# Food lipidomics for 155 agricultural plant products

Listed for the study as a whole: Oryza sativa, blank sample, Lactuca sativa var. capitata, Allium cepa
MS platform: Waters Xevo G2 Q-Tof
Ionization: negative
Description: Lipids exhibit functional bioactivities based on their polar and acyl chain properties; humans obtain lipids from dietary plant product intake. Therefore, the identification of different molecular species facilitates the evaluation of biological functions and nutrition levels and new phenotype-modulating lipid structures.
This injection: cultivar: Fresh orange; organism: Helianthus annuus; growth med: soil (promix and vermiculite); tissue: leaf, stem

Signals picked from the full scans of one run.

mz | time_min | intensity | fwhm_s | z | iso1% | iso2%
803.433 | 7.63 | 1.8e2 | 2 | - | - | -
672.465 | 7.64 | 6.8e2 | 3 | - | - | -
195.809 | 7.64 | 2.8e2 | 3 | - | - | -
691.426 | 7.64 | 2.6e2 | 3 | - | - | -
110.035 | 7.64 | 2.0e2 | 3 | - | - | -
146.964 | 7.64 | 2.1e2 | 2 | - | - | -
547.537 | 7.64 | 2.8e2 | 2 | - | - | -
124.053 | 7.64 | 2.3e2 | 2 | - | - | -
123.059 | 7.64 | 1.8e2 | 2 | - | - | -
951.504 | 7.65 | 3.8e2 | 3 | - | - | -
767.419 | 7.65 | 2.2e2 | 3 | - | - | -
937.531 | 7.65 | 3.4e2 | 3 | - | - | -
548.554 | 7.65 | 2.2e2 | 2 | - | - | -
150.070 | 7.65 | 2.1e2 | 2 | - | - | -
673.484 | 7.67 | 3.5e2 | 3 | - | - | -
126.053 | 7.67 | 3.2e2 | 2 | - | - | -
791.415 | 7.67 | 2.9e2 | 2 | - | - | -
136.051 | 7.67 | 1.7e2 | 2 | - | - | -
696.464 | 7.67 | 6.8e2 | 4 | - | - | -
694.458 | 7.67 | 3.2e2 | 1 | - | - | -
134.036 | 7.67 | 1.8e2 | 3 | - | - | -
842.595 | 7.67 | 1.8e2 | 1 | - | - | -
144.882 | 7.67 | 3.7e2 | 1 | - | - | -
699.497 | 7.67 | 2.4e2 | 1 | - | - | -
871.646 | 7.67 | 2.3e2 | 1 | - | - | -
868.614 | 7.67 | 1.7e2 | 4 | - | - | -
197.810 | 7.68 | 2.7e2 | 2 | - | - | -
803.570 | 7.68 | 1.5e2 | 1 | - | - | -
938.538 | 7.69 | 2.3e2 | 4 | - | - | -
137.012 | 7.69 | 1.8e2 | 4 | - | - | -
734.456 | 7.69 | 1.5e2 | 2 | - | - | -
219.845 | 7.69 | 1.5e2 | 2 | - | - | -
221.840 | 7.69 | 2.0e2 | 3 | - | - | -
1449.978 | 7.70 | 1.9e2 | 2 | - | - | -
670.447 | 7.70 | 2.9e2 | 4 | - | - | -
133.049 | 7.70 | 2.1e2 | 1 | - | - | -
123.057 | 7.70 | 1.5e2 | 2 | - | - | -
158.972 | 7.71 | 6.5e2 | 3 | - | - | -
969.784 | 7.71 | 3.1e2 | 2 | - | - | -
142.883 | 7.71 | 2.9e2 | 1 | - | - | -
1422.959 | 7.71 | 1.8e2 | 2 | - | - | -
199.802 | 7.71 | 3.8e2 | 1 | - | - | -
1447.961 | 7.71 | 2.2e2 | 2 | - | - | -
1445.934 | 7.71 | 2.1e2 | 2 | - | - | -
1425.977 | 7.71 | 1.8e2 | 2 | - | - | -
870.631 | 7.72 | 2.2e2 | 4 | 1 | 79 | -
692.427 | 7.72 | 2.0e2 | 3 | - | - | -
1116.863 | 7.72 | 1.6e2 | 2 | - | - | -
144.882 | 7.72 | 3.0e2 | 7 | - | - | -
137.032 | 7.72 | 1.7e2 | 3 | - | - | -
697.472 | 7.73 | 5.2e2 | 3 | - | - | -
691.436 | 7.73 | 4.4e2 | 2 | - | - | -
970.778 | 7.73 | 2.1e2 | 2 | - | - | -
1448.976 | 7.73 | 1.8e2 | 1 | - | - | -
320.717 | 7.73 | 1.7e2 | 7 | - | - | -
734.468 | 7.73 | 1.7e2 | 2 | - | - | -
180.840 | 7.74 | 6.8e2 | 13 | - | - | -
957.791 | 7.74 | 4.0e2 | 3 | 1 | 61 | -
670.445 | 7.74 | 3.2e2 | 3 | - | - | -
868.595 | 7.74 | 2.0e2 | 3 | - | - | -
150.065 | 7.74 | 1.6e2 | 1 | - | - | -
197.808 | 7.74 | 2.6e2 | 3 | - | - | -
952.517 | 7.75 | 2.0e2 | 2 | - | - | -
957.774 | 7.76 | 3.4e2 | 5 | - | - | -
673.476 | 7.76 | 3.0e2 | 2 | - | - | -
197.811 | 7.76 | 2.2e2 | 2 | - | - | -
791.406 | 7.76 | 2.2e2 | 2 | - | - | -
959.789 | 7.76 | 1.9e2 | 1 | - | - | -
134.039 | 7.76 | 1.9e2 | 4 | - | - | -
1446.943 | 7.76 | 1.7e2 | 6 | - | - | -
692.443 | 7.76 | 1.6e2 | 3 | - | - | -
670.460 | 7.77 | 3.5e2 | 4 | - | - | -
756.451 | 7.77 | 2.3e2 | 4 | - | - | -
1443.908 | 7.77 | 2.1e2 | 3 | - | - | -
958.777 | 7.77 | 5.0e2 | 2 | - | - | -
691.420 | 7.77 | 2.7e2 | 4 | - | - | -
947.754 | 7.77 | 1.8e2 | 2 | - | - | -
697.479 | 7.78 | 4.1e2 | 2 | - | - | -
123.058 | 7.78 | 1.8e2 | 2 | - | - | -
871.619 | 7.79 | 3.1e2 | 5 | - | - | -
771.392 | 7.79 | 1.7e2 | 4 | - | - | -
157.929 | 7.79 | 2.4e2 | 2 | - | - | -
180.838 | 7.79 | 5.1e2 | 4 | - | - | -
937.532 | 7.79 | 3.2e2 | 2 | - | - | -
106.043 | 7.80 | 3.8e2 | 2 | - | - | -
1449.993 | 7.80 | 2.4e2 | 2 | - | - | -
939.544 | 7.80 | 2.3e2 | 1 | - | - | -
180.841 | 7.80 | 7.0e2 | 2 | - | - | -
146.876 | 7.80 | 2.0e2 | 1 | - | - | -
951.517 | 7.81 | 3.0e2 | 2 | - | - | -
322.715 | 7.81 | 1.7e2 | 6 | - | - | -
698.477 | 7.81 | 1.7e2 | 3 | - | - | -
696.469 | 7.81 | 4.6e2 | 15 | - | - | -
136.051 | 7.81 | 2.1e2 | 1 | - | - | -
195.811 | 7.82 | 3.4e2 | 3 | - | - | -
137.011 | 7.82 | 1.8e2 | 1 | - | - | -
696.460 | 7.82 | 3.7e2 | 3 | - | - | -
130.040 | 7.82 | 1.8e2 | 2 | - | - | -
669.454 | 7.82 | 4.8e2 | 2 | - | - | -
159.977 | 7.83 | 2.5e2 | 2 | - | - | -
